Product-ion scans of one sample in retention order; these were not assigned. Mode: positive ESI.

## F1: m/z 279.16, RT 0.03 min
71.0861|56 149.0233|999 150.0278|59

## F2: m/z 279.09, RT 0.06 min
71.0860|101 133.9634|58 149.0235|999 157.8278|60 166.8412|53 219.0571|113 279.0935|375

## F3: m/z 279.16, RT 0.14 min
122.9247|52 149.0235|999 200.2050|63

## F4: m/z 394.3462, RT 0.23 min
112.9144|160 145.0063|166 201.0781|190 228.0657|158 394.3467|999

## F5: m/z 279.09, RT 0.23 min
87.9017|46 139.1384|44 149.0233|999 161.1402|52 189.0634|49 194.0758|45 199.9335|49 210.0269|60 219.0576|64 223.7469|48 247.2828|47 256.0866|49 279.0934|334

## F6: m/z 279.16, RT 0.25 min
58.0592|57 72.9100|59 149.0234|999

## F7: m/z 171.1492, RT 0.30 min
72.0450|519 83.0860|225 89.0715|999 171.1492|684

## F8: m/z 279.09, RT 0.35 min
57.0706|48 125.8942|47 149.0235|999 219.0572|87 249.8750|56

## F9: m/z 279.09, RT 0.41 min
57.0708|51 71.0862|45 149.0234|999 219.0574|58 279.0921|244

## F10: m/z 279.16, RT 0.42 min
125.8601|67 149.0236|999 153.8827|58

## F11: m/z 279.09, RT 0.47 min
140.9743|45 149.0235|999 191.9263|43 247.1443|48 279.0929|215

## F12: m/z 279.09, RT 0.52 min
62.0604|56 67.0207|50 71.0863|59 94.0398|48 99.0438|48 149.0235|999 224.7559|52 279.0938|434

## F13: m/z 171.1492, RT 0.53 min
72.0450|788 83.0859|152 89.0714|999 171.1490|739

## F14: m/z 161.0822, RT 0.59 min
54.0345|87 55.9341|41 64.9818|108 64.9853|215 68.0500|344 69.0453|52 79.0297|107 89.9114|48 92.0499|58 93.0451|795 95.0610|243 96.0450|250 105.0700|58 107.0608|48 111.0555|79 119.0607|221 120.0560|807 121.0636|235 134.0714|180 137.1371|45 161.0824|999

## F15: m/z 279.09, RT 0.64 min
64.0835|375 64.0873|338 67.9092|53 68.0780|45 118.0831|47 130.0175|53 149.0233|999 279.0935|318

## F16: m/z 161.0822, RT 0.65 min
54.0345|96 66.0344|47 67.0295|61 68.0501|391 79.0297|71 92.0503|55 93.0452|694 95.0608|209 96.0448|267 108.0557|48 119.0609|164 119.0854|40 120.0559|884 121.0639|363 134.0718|284 161.0823|999

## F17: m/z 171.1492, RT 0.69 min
55.0549|57 72.0450|521 83.0859|93 89.0714|999 171.1493|610

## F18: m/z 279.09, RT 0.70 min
57.0706|53 64.0797|165 64.0834|479 149.0233|999 175.8891|44 279.0934|216

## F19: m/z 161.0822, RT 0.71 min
54.0345|126 67.0297|36 68.0501|380 69.0452|77 79.0297|153 92.0499|90 93.0452|682 95.0607|190 96.0448|236 107.0607|81 108.0559|43 111.0562|32 119.0605|200 120.0558|788 121.0637|313 134.0713|171 161.0822|999

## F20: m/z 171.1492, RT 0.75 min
72.0449|741 83.0857|155 89.0714|999 171.1491|699

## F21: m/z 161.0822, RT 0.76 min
54.0346|154 64.0844|249 67.0296|119 68.0501|465 69.0452|138 78.0342|37 79.0297|165 92.0499|49 93.0452|767 95.0607|202 96.0448|283 108.0559|85 111.0557|39 119.0606|195 120.0558|898 121.0640|248 134.0714|231 161.0823|999

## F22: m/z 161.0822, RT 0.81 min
54.0346|63 66.0344|37 67.0296|77 68.0501|182 69.0453|45 79.0296|160 81.0452|34 92.0499|52 93.0451|366 95.0607|99 96.0448|89 105.0701|60 107.0607|40 108.0559|32 111.0556|41 119.0605|112 119.0856|51 120.0558|638 121.0637|466 133.0634|46 134.0714|216 135.0664|64 138.0660|41 161.0821|999

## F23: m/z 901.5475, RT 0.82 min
69.0705|53 473.1918|43 499.2122|242 501.2359|44 517.2234|231 518.2277|63 527.2077|55 529.2231|246 535.2333|48 545.2181|999 546.2211|186 555.2016|74 573.2128|278 574.2152|47 605.2387|116

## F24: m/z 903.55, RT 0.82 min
69.0705|72 83.0859|44 474.1962|52 499.2120|174 500.2167|260 501.2288|87 502.2389|51 517.2226|152 518.2263|238 519.2311|64 527.2054|43 528.2111|67 529.2224|169 530.2262|249 531.2343|105 536.2368|59 545.2180|546 546.2211|999 547.2240|280 555.2016|42 556.2053|82 563.2236|40 564.2307|52 573.2125|138 574.2158|279 575.2188|89 605.2388|67 606.2425|115

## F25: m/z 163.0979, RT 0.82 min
54.0345|999 81.0452|704 95.0607|69 113.9639|49 121.0641|68 121.0759|44 122.0715|705 123.0801|55 136.0869|258 140.0818|70 163.0977|652

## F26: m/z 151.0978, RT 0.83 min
61.0112|999 67.9353|53 68.9431|89 69.9344|117 70.9423|57 72.9375|206 90.9479|88 102.9300|120 105.9171|75 110.0711|45 111.0791|89 117.9169|53 120.0234|54 120.9404|432 128.9708|138 135.9273|256 138.9507|140 146.9813|171 151.0974|123

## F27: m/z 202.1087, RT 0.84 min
55.9350|57 61.0113|999 62.0190|202 72.9377|104 90.9480|45 102.0917|58 111.9690|45 114.9563|61 134.9204|41 150.9507|234 155.9746|55 179.9542|880

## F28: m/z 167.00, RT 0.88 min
61.0113|309 62.0192|84 62.9906|94 71.9299|78 72.9376|86 78.0139|156 79.0217|474 83.9304|44 88.9530|79 89.9402|41 90.9482|111 107.0859|41 114.9863|105 115.9642|109 115.9839|70 116.9095|136 120.0806|44 123.9915|52 124.9900|64 134.9197|682 134.9564|69 139.0002|182 141.0159|139 142.9669|536 143.9669|148 150.9510|123 152.9303|185 157.0109|999

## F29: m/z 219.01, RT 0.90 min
61.0113|273 63.0071|55 134.9561|571 150.9510|409 152.9666|240 157.0110|616 158.0139|136 159.0065|999 168.9622|87 174.9518|75 178.9457|111 192.9621|535 196.9564|95 200.9993|77 219.0102|104

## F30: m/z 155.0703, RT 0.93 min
67.0548|50 72.9377|271 79.0547|48 81.0703|304 90.9481|90 91.0546|309 93.0702|153 95.0495|106 109.0287|47 109.0650|496 111.0443|92 113.9639|491 119.0493|810 131.9742|127 137.0596|999 155.0701|719

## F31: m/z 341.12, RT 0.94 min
55.9350|19 61.0112|40 65.0265|17 79.0217|93 111.0418|38 134.9562|86 150.9507|123 152.9659|31 168.9616|23 178.9461|34 196.9561|69 208.8831|74 218.8680|19 224.8957|117 226.8933|120 253.0688|69 268.8876|30 323.1102|36 341.1203|999

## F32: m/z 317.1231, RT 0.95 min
61.0110|48 69.0341|58 85.0288|811 91.0544|50 97.0287|193 109.0648|142 119.0493|270 127.0389|184 137.0598|629 155.0703|999 188.7814|44

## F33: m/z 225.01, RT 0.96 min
55.9351|122 61.0114|113 62.0192|999 63.0224|47 64.0149|51 71.9299|138 72.9377|82 87.9067|43 90.9482|96 118.9253|82 119.0014|41 134.9562|77 136.9353|41 137.0117|271 146.9958|135 150.9506|87 155.0224|93 155.9742|46 165.0066|837 166.0080|66 178.9453|64 183.0170|110 196.9566|41

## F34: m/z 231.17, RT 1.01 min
55.0550|50 85.9801|171 114.0915|999 131.1179|171 213.1597|119 214.1437|53

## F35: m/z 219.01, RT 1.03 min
61.0113|253 134.9560|219 150.9511|171 152.9670|41 157.0109|593 158.0139|99 158.9540|55 159.0065|999 192.9622|394 200.9989|65 219.0100|97

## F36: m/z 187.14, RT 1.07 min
55.9351|125 79.0216|59 88.0219|60 90.9482|51 105.9351|73 114.0915|999 118.9426|45 128.9508|67 135.9450|40 142.9503|127 163.9401|68

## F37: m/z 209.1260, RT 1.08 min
79.0215|55 81.0703|43 134.9195|54 146.9465|41 149.0600|48 167.9540|124 184.9696|55 185.9278|374 185.9646|252 186.9276|132 203.9384|999 209.1261|630

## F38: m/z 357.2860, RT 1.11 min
96.0811|151 113.1076|58 114.0915|952 131.1179|308 209.1647|220 226.1908|70 227.1752|999 228.1788|41 244.2018|561 322.2485|112 339.2750|120 340.2587|349 357.2857|480

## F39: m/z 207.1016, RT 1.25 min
91.0546|86 105.0702|211 109.0652|656 111.0441|48 113.0235|45 119.0858|310 125.0597|113 128.0620|44 133.1012|420 143.0856|155 145.1013|41 147.0804|999 161.0961|807 174.0672|44 174.9852|130 184.9695|499 189.0909|753 207.1017|105

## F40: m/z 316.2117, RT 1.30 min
84.0813|51 85.0651|60 123.1172|77 159.0650|292 176.0915|272 216.1229|999 217.1270|65 316.2116|161

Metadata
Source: Euphorbiaceae
Mass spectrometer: Q-Exactive Plus
Preparation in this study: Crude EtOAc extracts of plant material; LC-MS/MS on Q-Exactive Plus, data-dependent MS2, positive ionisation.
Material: plant crude extract
Extract: ethyl acetate
Method: Q-Exactive Plus, ddMS2, positive mode
Setting: New Caledonia
Study: New Caledonian Euphorbiaceae part2
